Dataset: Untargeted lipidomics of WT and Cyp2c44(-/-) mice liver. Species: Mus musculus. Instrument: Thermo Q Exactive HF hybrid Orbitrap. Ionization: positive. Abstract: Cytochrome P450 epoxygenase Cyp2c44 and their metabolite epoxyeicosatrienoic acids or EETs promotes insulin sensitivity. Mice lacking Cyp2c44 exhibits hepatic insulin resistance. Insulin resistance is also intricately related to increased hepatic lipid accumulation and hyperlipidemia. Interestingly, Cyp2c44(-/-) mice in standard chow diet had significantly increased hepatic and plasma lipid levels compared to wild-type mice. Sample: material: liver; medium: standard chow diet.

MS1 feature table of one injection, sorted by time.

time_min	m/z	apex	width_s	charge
2.23	233.1536	1.1e6	31	-
2.25	399.1415	2.6e6	7	-
2.25	432.2381	2.6e6	11	1
2.25	352.1968	1.3e6	9	-
2.25	383.1675	1.2e6	8	-
2.26	237.1486	3.6e6	10	1
2.26	219.1380	3.4e6	8	-
2.26	461.2741	2.1e6	12	-
2.26	494.2596	1.8e6	16	1
2.26	323.2218	1.8e6	12	-
2.28	345.1910	1.6e6	9	-
2.28	228.1959	1.5e6	12	-
2.30	305.1746	2.1e6	9	-
2.30	287.1640	1.4e6	8	-
2.30	286.2378	1.1e6	55	-
2.32	415.2113	1.1e6	11	-
2.33	330.2640	9.6e6	13	1
2.33	313.2374	9.2e6	13	1
2.33	274.2741	8.9e6	8	1
2.35	320.2069	4.8e6	9	1
2.35	577.2808	1.3e6	14	1
2.35	373.2414	1.1e6	16	-
2.37	316.2483	3.3e6	11	1
2.37	355.2116	2.8e6	10	-
2.39	267.2319	2.5e6	11	1
2.39	265.2163	1.2e6	28	-
2.41	340.2118	5.5e6	8	1
2.41	370.2584	2.5e6	14	1
2.41	519.3159	1.1e6	13	-
2.41	361.1412	9.8e5	6	-
2.42	325.2374	2.5e6	11	1
2.42	345.1672	2.0e6	7	1
2.42	399.1415	1.8e6	6	-
2.42	342.2637	1.6e6	11	-
2.44	356.2794	3.1e6	11	1
2.44	339.2530	1.4e6	12	-
2.44	332.1494	1.2e6	6	-
2.46	272.2585	3.8e6	13	1
2.49	372.2380	5.3e6	17	-
2.49	227.2006	4.4e6	8	1
2.49	244.2273	1.4e6	8	-
2.49	358.2015	9.4e5	7	-
2.53	300.2535	5.1e6	12	1
2.55	394.2586	2.0e6	20	1
2.57	283.2269	2.6e6	26	1
2.57	403.2326	2.2e6	11	-
2.57	333.2060	2.0e6	13	1
2.59	319.2270	3.5e6	20	-
2.59	318.2641	1.9e6	18	-
2.60	420.2591	7.2e6	14	-
2.60	436.2540	4.5e6	14	-
2.60	221.1537	3.8e6	9	1
2.62	313.3214	1.8e6	14	-
2.64	286.2742	7.2e6	12	1
2.66	288.2898	3.2e6	12	1
2.69	332.2797	6.8e6	11	1
2.69	332.2434	2.2e6	14	1
2.75	312.2535	1.3e6	9	-
2.77	378.2640	1.3e6	11	1
2.79	295.2270	7.6e6	11	1
2.79	383.2792	1.6e6	11	-
2.81	400.3057	2.8e6	11	1
2.84	293.1749	2.0e6	9	1
2.86	372.2742	2.0e6	69	1
2.86	325.2375	1.5e6	20	1
2.90	207.1380	4.8e6	8	1
2.96	358.2952	1.4e6	33	1
2.98	327.0782	3.6e6	8	1
2.98	344.1047	1.3e6	7	-
3.01	221.1173	1.9e6	9	1
3.01	342.3002	1.4e6	10	1
3.01	291.1954	1.3e6	11	1
3.03	294.2065	2.2e6	9	1
3.03	416.3369	1.6e6	15	1
3.03	277.1798	1.5e6	10	1
3.05	314.2690	9.1e6	9	1
3.05	279.2320	1.9e6	9	1
3.09	370.2949	1.3e6	23	1
3.11	378.2639	2.3e6	10	1
3.18	327.2532	2.9e6	11	1
3.18	311.2582	1.2e6	14	-
3.20	325.1437	9.2e5	7	-
3.20	369.2999	9.0e5	11	-
3.22	304.3000	2.8e6	11	1
3.24	317.2112	1.0e6	13	-
3.26	293.2113	1.5e6	20	-
3.26	566.3230	1.1e6	8	1
3.30	542.3236	5.8e6	7	1
3.30	570.2828	3.8e6	8	1
3.30	353.2687	1.2e6	50	-
3.30	458.3473	1.0e6	22	1
3.32	444.3317	8.8e5	104	1
3.36	518.3251	1.6e6	8	-
3.36	247.1691	1.6e6	8	1
3.36	394.2438	1.0e6	34	-
3.38	277.1799	2.9e6	8	1
3.38	203.1064	1.4e6	7	-
3.38	452.3217	1.4e6	6	1
3.39	221.1173	7.0e6	8	1
3.39	315.1357	1.5e6	7	1
3.41	500.2765	3.4e6	8	1
3.43	298.2741	2.8e6	9	1
3.43	255.2319	1.7e6	9	-
3.45	638.3314	2.6e6	8	1
3.45	621.3044	1.2e6	8	1
3.45	361.2736	9.0e5	8	-
3.47	302.3054	4.3e6	10	1
3.47	546.2820	1.6e6	8	1
3.50	319.2269	4.0e6	8	1
3.50	360.1807	2.8e6	10	1
3.50	343.1541	2.4e6	10	1
3.50	301.2163	1.7e6	10	1
3.53	352.2482	2.7e6	8	1
3.53	542.3232	2.3e6	7	1
3.54	570.2827	2.0e6	8	1
3.56	371.3268	1.1e6	7	-
3.60	372.3109	9.4e6	12	1
3.60	518.3237	7.2e6	11	1
3.60	355.2844	6.2e6	12	1
3.60	273.2286	4.7e6	97	-
3.60	267.2320	3.8e6	16	1
3.60	377.2662	2.1e6	11	-
3.60	428.3367	1.4e6	54	1
3.60	341.2688	1.1e6	13	-
3.60	393.2410	9.6e5	10	-
3.62	310.2014	7.1e6	7	1
3.62	358.2952	2.8e6	10	1
3.62	325.2740	2.0e6	9	1
3.62	370.2585	1.3e6	8	-
3.62	237.1123	1.0e6	7	-
3.64	427.2690	1.9e6	14	1
3.64	500.2765	1.8e6	7	1
3.64	323.2582	1.0e6	31	-
3.65	384.3106	1.9e6	16	1
3.65	367.2844	1.4e6	10	1
3.67	327.2322	2.1e6	8	1
3.67	327.2897	1.1e6	9	-
3.69	309.2790	3.7e6	8	1
3.69	291.2685	1.0e6	8	-
3.69	638.3317	9.2e5	8	-
3.71	398.3264	2.4e6	10	1
3.71	309.2426	1.5e6	23	1
3.71	402.3215	9.2e5	20	-
3.73	300.2900	3.0e6	7	1
3.73	369.2273	2.4e6	9	1
3.73	313.1437	1.8e6	7	-
3.73	381.3000	9.4e5	12	-
3.73	546.2822	9.1e5	8	-
3.75	267.1722	4.2e6	10	1
3.75	388.3058	9.2e5	61	-
3.80	343.2269	6.8e6	7	1
3.80	468.3083	5.9e6	7	1
3.80	291.1953	1.0e6	8	-
3.80	365.2088	9.0e5	7	1
3.82	494.3237	4.5e6	7	1
3.82	279.2320	4.2e6	13	1
3.82	360.2744	1.2e6	29	1
3.82	358.2586	1.0e6	8	-
3.82	410.3261	9.2e5	8	-
3.84	434.2360	9.2e6	7	1
3.84	451.2620	4.2e6	7	1
3.86	327.2320	3.2e6	8	1
3.89	342.3002	5.4e6	10	1
3.89	314.3053	3.9e6	8	1
3.89	416.3368	1.5e6	24	-
3.89	286.2379	9.3e5	7	-
3.91	277.2161	3.9e6	8	1
3.91	317.2088	2.4e6	5	-
3.91	325.2737	2.0e6	17	1
3.91	325.2373	1.9e6	8	1
3.95	606.2951	3.6e6	6	1
3.95	568.5897	1.3e6	7	-
3.97	370.2580	1.4e6	8	-
3.99	319.2266	2.4e6	8	1
3.99	316.3210	9.4e5	9	-
4.00	302.2688	1.2e6	7	-
4.00	412.2519	9.4e5	5	1
4.02	344.2794	3.7e6	13	1
4.02	299.2580	1.4e6	8	-
4.04	279.1590	9.0e6	7	1
4.04	360.3106	4.9e6	9	1
4.04	361.2220	1.4e6	5	-
4.04	388.2515	1.3e6	7	-
4.04	405.2780	1.1e6	5	-
4.04	205.0858	9.8e5	7	-
4.04	384.3946	9.2e5	15	1
4.06	378.2484	2.0e6	7	-
4.06	364.3207	1.2e6	8	-
4.08	1051.5788	7.5e6	5	1
4.08	385.2731	2.4e6	7	1
4.08	548.2736	2.3e6	8	1
4.08	203.2232	2.1e6	52	-
4.08	399.2503	1.1e6	5	-
4.10	314.3051	3.2e6	8	1
4.10	472.3415	2.3e6	7	1
4.11	354.2998	2.1e6	6	1
4.11	374.2897	2.0e6	13	1
4.11	516.3045	9.5e5	4	-
4.11	1019.6101	9.0e5	4	-
4.13	1069.6245	3.9e6	4	1
